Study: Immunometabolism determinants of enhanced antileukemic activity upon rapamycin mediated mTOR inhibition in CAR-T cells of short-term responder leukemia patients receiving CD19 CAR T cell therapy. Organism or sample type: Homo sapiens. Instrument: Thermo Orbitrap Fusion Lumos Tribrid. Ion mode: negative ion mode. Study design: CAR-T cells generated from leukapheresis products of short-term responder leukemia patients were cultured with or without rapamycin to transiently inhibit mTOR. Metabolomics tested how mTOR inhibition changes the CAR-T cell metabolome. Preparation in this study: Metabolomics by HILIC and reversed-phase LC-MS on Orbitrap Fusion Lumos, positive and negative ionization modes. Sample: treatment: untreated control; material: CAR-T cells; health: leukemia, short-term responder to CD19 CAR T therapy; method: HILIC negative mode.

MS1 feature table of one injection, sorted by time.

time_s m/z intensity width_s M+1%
740 442.9877 4.1e4 8 -
741 265.0976 1.1e5 4 -
741 267.0723 6.0e4 6 -
741 206.0730 1.1e5 3 -
741 141.0237 4.7e4 4 -
742 250.0309 4.9e5 3 -
742 332.0342 8.9e4 2 -
742 309.9688 7.3e4 2 -
742 173.0455 6.1e4 36 -
742 175.0612 5.6e4 26 -
742 369.0219 5.3e4 4 -
742 273.8911 5.1e4 13 -
742 101.0245 4.3e5 7 -
742 228.0490 3.5e5 3 -
742 171.0663 3.1e5 8 8
742 114.0276 2.1e5 2 -
742 244.0141 1.8e5 3 -
742 371.0008 1.2e5 2 -
742 127.0765 7.2e4 5 -
742 261.9868 7.0e4 3 -
742 326.0173 6.1e4 2 -
742 145.0144 4.4e4 7 -
743 287.9866 5.0e5 3 -
743 94.9808 3.8e5 9 -
743 315.0053 3.2e5 3 -
743 331.0462 2.2e5 2 17
743 353.0280 2.0e5 2 -
743 457.0221 1.5e5 2 -
743 349.0189 1.5e5 2 -
743 103.0038 1.4e5 16 -
743 147.0430 1.4e5 3 -
743 451.0056 5.3e4 2 -
743 351.0144 5.3e4 2 -
743 254.9841 4.7e4 2 -
743 133.0143 4.8e5 7 5
743 385.9638 3.7e5 2 -
743 87.0088 2.8e5 21 -
743 328.0587 2.8e5 3 12
743 129.0194 1.8e5 8 -
743 88.9881 1.6e5 2 -
743 407.9459 1.1e5 2 -
743 281.9697 8.0e4 3 -
743 79.9574 6.8e4 13 -
743 276.8951 5.9e4 3 -
743 466.9991 5.0e4 2 -
744 347.0400 5.1e5 6 11
744 363.9819 2.4e5 2 -
744 85.0295 1.3e5 62 -
744 426.0359 1.2e5 3 -
744 456.8466 1.1e5 2 -
744 318.8769 1.0e5 4 -
744 267.9685 9.7e4 2 -
744 356.8617 7.8e4 3 -
744 379.9467 6.9e4 2 -
744 299.9426 6.9e4 3 -
745 434.8646 2.2e5 4 -
745 421.0058 1.4e5 4 -
745 252.9243 4.9e4 4 -
745 113.0214 3.0e5 12 -
745 96.9606 2.7e5 3 -
745 272.0889 1.3e5 4 -
745 444.0332 9.0e4 5 -
745 445.0171 8.4e4 4 -
745 268.9834 7.9e4 5 -
745 630.8183 6.0e4 4 -
745 211.9966 5.4e4 4 -
746 194.0386 4.6e5 55 -
746 114.0277 4.1e5 13 7
746 96.9657 2.7e5 6 -
746 229.0119 2.7e5 7 -
746 404.0537 2.5e5 4 12
746 89.0213 6.5e4 9 -
746 88.0484 4.6e4 6 -
746 292.0246 4.5e4 4 -
746 266.9678 4.2e4 4 -
746 75.0088 3.3e5 7 -
746 210.9625 3.1e5 15 -
746 88.9881 3.0e5 4 -
746 173.0093 2.4e5 30 -
746 115.0401 2.4e5 25 -
746 159.9654 1.2e5 4 -
746 326.9891 8.6e4 5 -
746 168.9813 5.7e4 5 -
747 488.8777 2.3e5 11 -
747 80.9633 1.4e5 13 -
747 186.9651 1.4e5 12 -
747 197.8949 1.0e5 15 -
747 376.9267 6.5e4 15 -
747 392.9048 4.3e4 12 -
747 278.9497 5.0e5 17 5
747 158.9255 3.9e5 15 -
747 298.8585 8.0e4 11 -
747 586.8550 8.0e4 9 -
748 241.0120 1.1e5 4 -
749 176.9451 8.1e4 13 -
749 176.9269 7.7e4 12 -
749 194.9635 5.6e4 13 -
750 85.0044 2.5e5 13 -
750 316.8692 1.6e5 11 -
750 194.9361 1.4e5 10 -
750 273.0382 6.0e4 6 -
750 292.9040 5.4e4 14 -
750 610.8006 2.0e5 12 -
750 176.9288 6.5e4 6 -
752 608.8374 8.7e4 15 -
753 133.0143 2.6e5 4 -
753 225.0075 5.3e4 5 -
753 78.9642 4.4e4 14 -
753 510.8595 2.1e5 17 -
753 291.0836 1.0e5 4 -
753 414.8870 4.6e4 19 -
754 78.9562 1.0e5 3 -
754 116.9830 5.1e4 23 -
754 132.9464 8.2e4 4 -
754 226.9869 4.7e4 4 -
755 304.0610 9.5e4 8 -
755 271.0461 5.8e4 4 -
755 279.0147 5.1e4 7 -
755 300.0492 4.9e4 9 -
755 176.0282 4.1e4 15 -
756 266.9677 2.0e5 6 -
756 321.0876 5.0e4 6 -
756 474.8131 4.4e4 8 -
757 446.8204 9.6e4 19 -
757 534.8053 7.7e4 18 -
757 230.0072 6.2e4 10 -
757 316.9097 5.7e4 19 -
757 322.0448 2.8e5 7 10
757 113.0214 2.7e5 5 -
757 312.9425 2.1e5 14 -
757 436.8282 1.3e5 17 -
757 255.9129 1.2e5 14 -
757 316.9676 1.1e5 10 -
757 318.8769 1.0e5 19 -
757 256.9101 8.0e4 14 -
757 88.0405 7.9e4 12 -
757 420.0218 7.9e4 7 -
757 432.8568 6.3e4 13 -
757 352.8905 6.3e4 11 -
757 346.8430 5.9e4 22 -
757 303.0837 4.8e4 3 -
757 326.9346 4.7e4 5 -
757 256.9177 4.7e4 17 -
757 448.8161 4.1e4 11 -
758 114.0276 3.8e5 14 -
758 96.9732 2.2e5 9 -
758 78.9616 2.1e5 12 -
758 85.0044 2.1e5 5 -
758 191.0301 1.7e5 47 -
758 212.9711 1.4e5 5 -
758 78.9618 1.3e5 7 -
758 296.8949 9.2e4 21 -
758 348.8434 6.4e4 24 -
759 434.8645 3.3e5 14 -
759 87.0088 2.8e5 25 8
759 532.8417 1.8e5 13 -
759 428.8476 1.3e5 15 -
759 394.8466 1.2e5 11 -
759 526.8250 9.2e4 15 -
759 630.8191 8.3e4 14 -
759 312.8600 7.7e4 18 -
759 100.0041 7.2e4 189 -
759 232.9025 7.1e4 16 -
759 212.9105 6.7e4 68 -
759 243.8636 6.4e4 16 -
759 444.8199 6.1e4 16 -
759 554.8237 6.0e4 12 -
759 624.8026 5.1e4 18 -
759 454.8390 4.8e4 12 -
759 548.8082 4.7e4 11 -
759 158.0095 4.2e4 4 -
759 330.8799 4.1e4 15 -
759 289.0679 2.1e5 4 -
759 115.0037 1.9e5 15 -
759 330.8705 1.5e5 23 -
759 271.0573 1.3e5 4 -
759 460.0282 6.3e4 5 -
759 387.0449 5.1e4 3 -
759 264.9521 4.3e4 5 -
759 468.8024 4.2e4 12 -
760 117.0194 3.1e5 10 -
760 123.9021 1.0e5 36 -
761 314.8804 3.0e5 13 -
761 166.9752 2.3e5 7 -
761 356.9997 1.0e5 9 -
761 450.8300 8.0e4 16 -
761 296.8696 7.6e4 11 -
761 131.0350 7.1e4 9 -
761 175.9466 6.6e4 17 -
761 202.9391 4.2e4 13 -
762 191.0105 1.5e5 23 -
762 356.8619 6.5e4 15 -
762 158.9392 4.5e4 20 -
762 85.0044 3.4e5 2 -
762 191.0117 1.4e5 10 -
762 456.8466 9.8e4 15 -
762 274.1046 5.1e4 4 -
762 678.0249 4.3e4 3 -
763 252.9521 9.5e4 6 -
763 325.0350 8.6e4 5 -
